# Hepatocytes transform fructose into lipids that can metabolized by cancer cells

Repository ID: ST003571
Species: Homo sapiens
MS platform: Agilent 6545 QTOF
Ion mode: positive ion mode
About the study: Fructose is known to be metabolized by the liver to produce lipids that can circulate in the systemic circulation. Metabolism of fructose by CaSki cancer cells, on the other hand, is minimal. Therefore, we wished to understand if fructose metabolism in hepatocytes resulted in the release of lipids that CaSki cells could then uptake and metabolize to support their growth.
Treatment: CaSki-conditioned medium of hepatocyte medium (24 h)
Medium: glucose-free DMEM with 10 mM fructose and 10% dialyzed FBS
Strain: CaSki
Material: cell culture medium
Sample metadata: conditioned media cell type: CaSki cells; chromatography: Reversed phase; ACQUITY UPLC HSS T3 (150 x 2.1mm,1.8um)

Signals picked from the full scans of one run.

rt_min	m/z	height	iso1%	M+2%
20.48	694.7	5.7e2	-	-
20.52	848.5	4.3e2	-	-
20.54	663.5	5.3e2	-	-
20.58	440.4	3.8e2	-	-
20.58	687.5	3.6e2	-	-
20.62	614.6	3.0e2	-	-
20.64	635.5	3.4e2	-	-
20.70	792.6	3.4e2	-	-
20.73	440.4	3.1e2	-	-
20.75	216.9	5.0e2	-	-
20.75	786.2	4.1e2	-	-
20.76	785.2	4.2e2	-	-
20.81	892.5	4.7e2	-	-
20.82	663.5	3.6e2	-	-
20.83	670.6	3.4e2	-	-
20.85	284.3	3.5e2	-	-
20.85	700.4	2.7e2	-	-
20.87	484.4	3.9e2	-	-
20.87	644.6	3.8e2	-	-
20.87	752.6	2.7e2	-	-
20.87	744.5	2.6e2	-	-
20.89	748.5	2.6e2	-	-
20.90	716.4	3.9e2	-	-
20.90	704.5	3.8e2	-	-
20.92	304.3	3.1e2	-	-
20.92	698.6	2.5e2	-	-
20.93	159.0	3.2e2	-	-
20.94	703.6	4.4e2	-	-
20.97	624.6	4.4e2	-	-
20.98	440.4	2.5e2	-	-
20.99	597.5	4.6e2	-	-
21.00	576.5	6.4e2	-	-
21.00	581.5	4.5e2	-	-
21.04	242.9	2.6e2	-	-
21.05	752.6	3.0e2	-	-
21.07	743.5	4.1e2	-	-
21.07	744.5	3.7e2	-	-
21.07	820.6	3.5e2	-	-
21.08	220.9	4.3e2	-	-
21.12	284.3	3.4e2	-	-
21.14	440.4	3.9e2	-	-
21.14	748.5	3.7e2	-	-
21.17	304.3	3.0e2	-	-
21.18	728.6	5.1e2	-	-
21.20	820.6	3.8e2	-	-
21.21	864.5	2.6e2	-	-
21.21	663.5	3.2e2	-	-
21.22	216.9	4.4e2	-	-
21.23	744.6	6.1e2	56	-
21.23	766.5	3.1e2	-	-
21.25	820.6	4.8e2	-	-
21.25	716.4	3.9e2	-	-
21.25	672.4	2.7e2	-	-
21.27	369.4	3.7e2	-	-
21.28	765.6	4.8e2	-	-
21.29	704.6	6.2e2	-	-
21.29	748.5	2.8e2	-	-
21.30	701.5	3.7e2	-	-
21.30	698.6	4.2e2	-	-
21.30	821.6	4.0e2	-	-
21.32	768.7	4.9e2	-	-
21.33	766.7	4.4e2	-	-
21.35	704.5	4.5e2	-	-
21.38	484.4	4.2e2	-	-
21.44	663.5	3.2e2	-	-
21.45	220.9	3.7e2	-	-
21.45	304.3	3.3e2	-	-
21.45	936.6	3.3e2	-	-
21.49	792.6	3.2e2	-	-
21.49	744.5	2.8e2	-	-
21.50	892.5	4.3e2	-	-
21.52	220.9	2.9e2	-	-
21.61	216.9	4.9e2	-	-
21.62	716.4	3.3e2	-	-
21.64	672.6	3.4e2	-	-
21.66	440.4	3.4e2	-	-
21.67	748.5	3.3e2	-	-
21.69	792.6	2.9e2	-	-
21.69	288.9	3.8e2	-	-
21.74	220.9	3.5e2	-	-
21.75	304.3	4.4e2	-	-
21.89	716.4	3.4e2	-	-
21.89	220.9	2.8e2	-	-
21.89	484.4	4.3e2	-	-
21.99	748.5	3.1e2	-	-
22.02	672.4	2.4e2	-	-
22.06	383.3	4.1e2	-	-
22.06	440.4	3.0e2	-	-
22.08	369.4	3.9e2	-	-
22.08	748.5	3.3e2	-	-
22.08	304.3	2.8e2	-	-
22.13	792.6	2.8e2	-	-
22.15	216.9	3.8e2	-	-
22.16	659.5	5.1e2	-	-
22.16	738.7	4.3e2	-	-
22.16	288.9	4.0e2	-	-
22.20	220.9	2.9e2	-	-
22.23	440.4	4.5e2	-	-
22.27	688.6	4.6e2	-	-
22.28	680.6	6.0e2	-	-
22.31	773.6	4.9e2	-	-
22.32	284.3	3.8e2	-	-
22.37	216.9	3.1e2	-	-
22.40	288.9	2.8e2	-	-
22.41	440.4	3.2e2	-	-
22.43	892.5	3.8e2	-	-
22.44	748.5	3.4e2	-	-
22.49	757.6	4.2e2	-	-
22.51	686.6	4.7e2	-	-
22.51	752.7	3.5e2	-	-
22.52	663.6	4.7e2	-	-
22.52	295.2	4.2e2	-	-
22.52	216.9	3.1e2	-	-
22.56	440.4	2.8e2	-	-
22.59	369.4	4.5e2	-	-
22.61	288.9	4.7e2	-	-
22.62	216.9	2.7e2	-	-
22.76	733.6	3.6e2	-	-
22.76	297.2	4.0e2	-	-
22.78	216.9	3.3e2	-	-
22.78	665.6	2.7e2	-	-
22.80	693.6	3.2e2	-	-
22.81	936.6	3.1e2	-	-
22.82	284.3	4.2e2	-	-
22.82	369.4	3.5e2	-	-
22.83	716.4	4.0e2	-	-
22.87	1054.3	5.6e2	105	-
22.92	812.6	4.0e2	-	-
22.93	216.9	3.4e2	-	-
22.97	515.4	3.0e2	-	-
23.00	440.4	4.0e2	-	-
23.00	836.6	2.5e2	-	-
23.01	367.3	3.2e2	-	-
23.02	227.0	3.2e2	-	-
23.02	515.4	3.1e2	-	-
23.11	919.8	3.8e2	-	-
23.12	744.5	2.5e2	-	-
23.14	515.4	3.7e2	-	-
23.14	792.6	3.7e2	-	-
23.15	936.6	3.7e2	-	-
23.15	925.7	5.1e2	73	-
23.15	918.7	3.9e2	-	-
23.17	1128.3	6.2e2	89	-
23.17	932.8	3.8e2	-	-
23.18	687.6	4.9e2	-	-
23.18	766.7	3.2e2	-	-
23.22	440.4	3.7e2	-	-
23.23	705.6	6.5e2	-	-
23.23	770.7	4.3e2	-	-
23.23	700.6	4.2e2	-	-
23.24	371.2	2.4e2	-	-
23.29	908.6	3.3e2	-	-
23.30	922.8	3.7e2	-	-
23.33	794.7	6.1e2	-	-
23.33	901.7	4.4e2	-	-
23.34	896.8	6.2e2	70	-
23.34	716.4	4.7e2	-	-
23.34	515.4	4.2e2	-	-
23.34	820.7	5.5e2	-	-
23.34	821.7	5.1e2	-	-
23.34	936.6	3.3e2	-	-
23.35	825.7	4.0e2	-	-
23.37	846.8	6.4e2	-	-
23.38	851.7	4.0e2	-	-
23.38	225.2	3.7e2	-	-
23.38	890.8	3.1e2	-	-
23.39	864.5	2.8e2	-	-
23.39	847.8	4.1e2	-	-
23.39	916.8	3.2e2	-	-
23.40	1229.3	6.1e2	106	-
23.41	1202.3	5.6e2	97	-
23.41	878.7	2.7e2	-	-
23.43	515.4	5.3e2	-	-
23.43	942.9	3.5e2	-	-
23.44	877.7	4.8e2	-	-
23.44	899.8	3.7e2	-	-
23.44	903.7	2.8e2	-	-
23.47	896.8	4.9e2	64	-
23.48	901.7	3.2e2	-	-
23.49	922.8	6.3e2	77	-
23.49	927.7	4.7e2	-	-
23.49	515.4	4.1e2	-	-
23.49	678.5	2.4e2	-	-
23.50	808.7	3.7e2	-	-
23.55	892.5	5.0e2	-	-
23.55	672.4	3.5e2	-	-
23.57	834.8	2.8e2	-	-
23.59	1303.4	6.1e2	109	-
23.59	1277.4	4.3e2	91	-
23.60	678.5	2.8e2	-	-
23.61	924.8	4.0e2	92	-
23.62	872.8	3.4e2	-	-
23.63	700.4	3.2e2	-	-
23.63	903.7	3.1e2	-	-
23.66	849.7	6.4e2	-	-
23.66	663.5	2.9e2	-	-
23.66	866.8	2.8e2	-	-
23.67	796.7	4.9e2	65	-
23.68	827.7	6.2e2	49	-
23.68	1055.9	3.0e2	-	-
